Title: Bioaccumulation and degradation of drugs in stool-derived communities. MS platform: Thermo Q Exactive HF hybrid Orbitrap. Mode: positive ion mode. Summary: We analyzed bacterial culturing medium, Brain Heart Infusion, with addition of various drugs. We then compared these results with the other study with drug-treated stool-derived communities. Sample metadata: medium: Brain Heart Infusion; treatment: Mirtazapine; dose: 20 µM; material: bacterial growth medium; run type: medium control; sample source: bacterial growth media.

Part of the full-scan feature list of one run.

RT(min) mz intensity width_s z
3.02 459.329 4.3e5 3 -
3.02 294.689 4.1e5 3 -
3.02 80.050 3.9e5 8 -
3.02 311.687 3.9e5 2 -
3.02 256.645 3.8e5 4 -
3.02 377.131 3.7e6 2 1
3.02 649.820 1.8e6 3 2
3.02 338.513 1.7e6 3 3
3.02 361.183 1.7e6 3 -
3.02 467.741 1.5e6 3 2
3.02 277.151 1.2e6 2 -
3.02 346.209 1.1e6 5 -
3.02 263.161 9.2e5 3 2
3.02 473.345 9.0e5 2 -
3.02 237.176 7.9e5 3 -
3.02 360.199 7.9e5 4 -
3.02 654.358 7.7e5 3 1
3.02 279.677 6.4e5 3 -
3.02 525.316 5.9e5 3 -
3.02 287.244 5.5e5 3 -
3.02 244.124 5.5e5 2 -
3.02 323.200 5.4e5 3 -
3.02 287.673 4.6e5 2 -
3.02 233.125 4.3e5 7 -
3.02 448.240 4.1e5 3 -
3.02 434.237 3.7e5 2 -
3.02 258.145 3.7e5 2 -
3.02 803.378 3.6e5 2 -
3.02 349.217 3.3e5 2 -
3.02 211.642 3.2e5 2 -
3.03 387.713 2.2e6 2 2
3.03 194.650 1.5e6 5 -
3.03 215.648 1.1e6 3 2
3.03 551.231 1.1e6 2 -
3.03 377.203 8.6e5 3 -
3.03 526.773 8.1e5 2 2
3.03 273.174 7.8e5 3 -
3.03 459.256 5.3e5 3 -
3.03 363.199 5.3e5 2 -
3.03 287.681 4.1e5 4 -
3.03 192.124 3.6e5 3 -
3.04 591.294 3.9e6 2 2
3.04 199.132 2.0e6 2 2
3.04 201.645 1.5e6 3 2
3.04 325.148 1.4e6 2 2
3.04 205.118 1.3e6 3 -
3.04 404.227 1.3e6 3 2
3.04 271.104 1.1e6 3 -
3.04 376.219 1.0e6 4 -
3.04 414.217 7.7e5 4 2
3.04 383.240 7.1e5 4 1
3.04 618.309 6.3e5 4 -
3.04 489.115 6.2e5 2 -
3.04 366.213 4.8e5 2 -
3.04 307.205 4.5e5 2 -
3.04 258.679 4.4e5 3 -
3.04 369.735 3.8e5 2 -
3.04 250.171 3.7e5 2 -
3.04 434.224 3.7e5 2 -
3.04 315.688 3.6e5 3 -
3.04 321.208 3.4e5 3 -
3.04 290.146 3.4e6 2 -
3.04 289.162 3.3e6 3 1
3.04 518.265 2.3e6 2 2
3.04 295.150 1.4e6 3 1
3.04 374.276 1.3e6 2 1
3.04 335.193 1.3e6 2 1
3.04 213.207 1.1e6 3 -
3.04 332.193 9.1e5 4 -
3.04 432.220 8.4e5 2 -
3.04 402.283 7.5e5 2 -
3.04 391.194 6.5e5 2 -
3.04 319.173 6.5e5 2 -
3.04 287.177 5.6e5 3 -
3.04 272.682 4.6e5 4 -
3.04 298.685 3.9e5 2 -
3.04 238.155 3.8e5 2 -
3.04 433.241 3.6e5 2 -
3.04 292.163 3.5e5 3 -
3.04 325.167 3.4e5 2 -
3.04 322.188 3.2e5 2 -
3.05 404.214 3.9e6 2 1
3.05 517.335 2.9e6 2 1
3.05 362.204 1.8e6 2 -
3.05 363.188 1.3e6 2 1
3.05 187.642 1.1e6 3 -
3.05 380.203 1.0e6 3 -
3.05 237.163 9.4e5 4 2
3.05 252.163 9.2e5 3 2
3.05 623.216 5.2e5 2 -
3.05 476.711 4.2e5 2 -
3.05 265.674 3.8e5 5 -
3.05 309.695 3.4e5 2 -
3.05 347.168 3.3e5 2 -
3.05 382.888 3.3e5 2 -
3.06 390.198 1.5e6 2 -
3.06 266.166 1.4e6 3 2
3.06 173.134 1.0e6 2 -
3.06 238.166 8.0e5 3 -
3.06 252.169 7.1e5 3 -
3.06 391.182 6.7e5 2 -
3.06 551.195 5.4e5 3 -
3.06 410.214 5.3e5 3 -
3.06 294.677 4.8e5 4 1
3.06 533.617 4.4e5 1 -
3.06 388.712 3.7e5 3 -
3.06 344.721 3.4e5 1 -
3.06 314.201 3.4e5 3 -
3.06 349.172 1.9e6 3 1
3.06 377.167 6.0e5 3 -
3.06 518.247 4.5e5 2 -
3.06 308.159 4.0e5 2 -
3.06 401.263 3.4e5 3 -
3.07 259.627 1.3e6 3 2
3.07 328.194 6.9e5 3 3
3.07 587.310 5.4e5 2 -
3.07 401.896 4.8e5 3 3
3.08 491.788 1.9e6 3 2
3.08 420.715 6.9e5 3 2
3.08 200.637 6.7e5 3 -
3.08 300.198 6.1e5 3 2
3.08 178.071 5.0e5 3 -
3.08 156.593 4.3e5 3 -
3.08 192.087 4.2e5 3 -
3.08 373.178 4.1e5 2 -
3.08 484.781 3.5e5 3 -
3.08 151.035 1.3e6 3 1
3.08 142.590 6.7e5 2 -
3.09 187.629 7.8e5 3 -
3.09 201.632 4.6e5 3 -
3.09 261.037 4.5e5 2 -
3.09 173.626 4.2e5 3 2
3.10 352.118 9.2e5 2 -
3.10 346.245 7.2e5 3 1
3.10 380.217 6.7e5 3 2
3.10 202.635 4.3e5 3 2
3.10 374.251 4.0e5 3 -
3.10 477.773 3.8e5 3 2
3.10 143.597 3.2e5 3 -
3.10 378.224 3.2e5 2 -
3.11 303.214 2.6e6 3 1
3.11 166.114 1.4e6 3 2
3.11 152.111 8.6e5 3 2
3.11 312.178 5.6e5 5 -
3.11 376.256 3.9e5 3 -
3.11 275.208 3.7e6 3 1
3.11 412.231 4.3e5 4 -
3.11 230.143 3.9e5 3 -
3.11 216.632 3.3e5 3 -
3.12 266.658 1.2e6 3 2
3.12 362.240 3.4e5 3 -
3.12 332.230 3.2e5 3 -
3.13 532.309 4.6e5 3 1
3.14 357.694 7.1e5 4 2
3.16 380.235 6.9e5 3 2
3.16 426.223 2.2e6 4 2
3.16 284.484 7.3e5 4 3
3.17 322.175 3.9e5 7 2
3.18 90.055 2.6e6 10 -
3.18 390.704 1.5e6 5 -
3.19 260.805 4.0e5 4 3
3.19 308.218 3.9e5 10 -
3.20 391.206 6.0e5 5 -
3.23 118.065 2.1e6 6 -
3.23 81.017 1.1e6 11 -
3.28 74.097 1.8e6 5 -
3.28 118.065 2.3e6 5 -
3.28 86.060 8.1e5 2 -
3.28 167.013 7.4e5 15 -
3.28 129.139 4.4e5 12 -
3.29 125.986 1.0e6 12 -
3.29 159.969 7.3e5 31 -
3.29 147.169 4.3e5 15 -
3.29 214.102 3.9e5 32 -
3.30 141.959 2.0e6 32 -
3.30 81.017 1.2e6 3 -
3.32 90.055 3.5e6 7 -
3.32 74.097 2.1e6 27 -
3.33 84.081 8.0e5 10 -
3.35 81.017 1.3e6 3 -
3.36 86.060 8.6e5 13 -
3.37 107.071 1.1e6 36 -
3.37 118.065 2.4e6 5 -
3.37 242.983 6.7e5 24 -
3.37 214.099 5.3e5 8 -
3.37 90.092 4.8e5 29 -
3.38 95.049 6.8e5 20 -
3.39 113.964 6.8e5 31 -
3.44 90.055 2.9e6 4 -
3.46 60.045 1.6e6 5 -
3.47 214.080 3.4e5 8 -
3.48 61.040 1.3e6 18 -
3.48 60.045 1.8e6 3 -
3.48 81.017 1.1e6 7 -
3.49 114.092 1.5e6 35 -
3.53 102.128 9.1e5 23 -
3.54 90.055 2.7e6 2 -
3.59 90.055 3.0e6 4 -
3.59 60.045 1.8e6 5 -
3.59 102.128 1.0e6 2 -
3.59 88.112 7.0e5 27 1
3.60 72.081 1.7e6 11 -
3.62 537.536 4.5e5 7 1
3.68 60.045 1.9e6 6 -
3.70 90.055 2.8e6 6 -
3.74 102.128 1.2e6 6 -
3.75 72.081 1.6e6 9 -
3.76 60.045 2.3e6 4 -
3.77 61.040 1.4e6 2 -
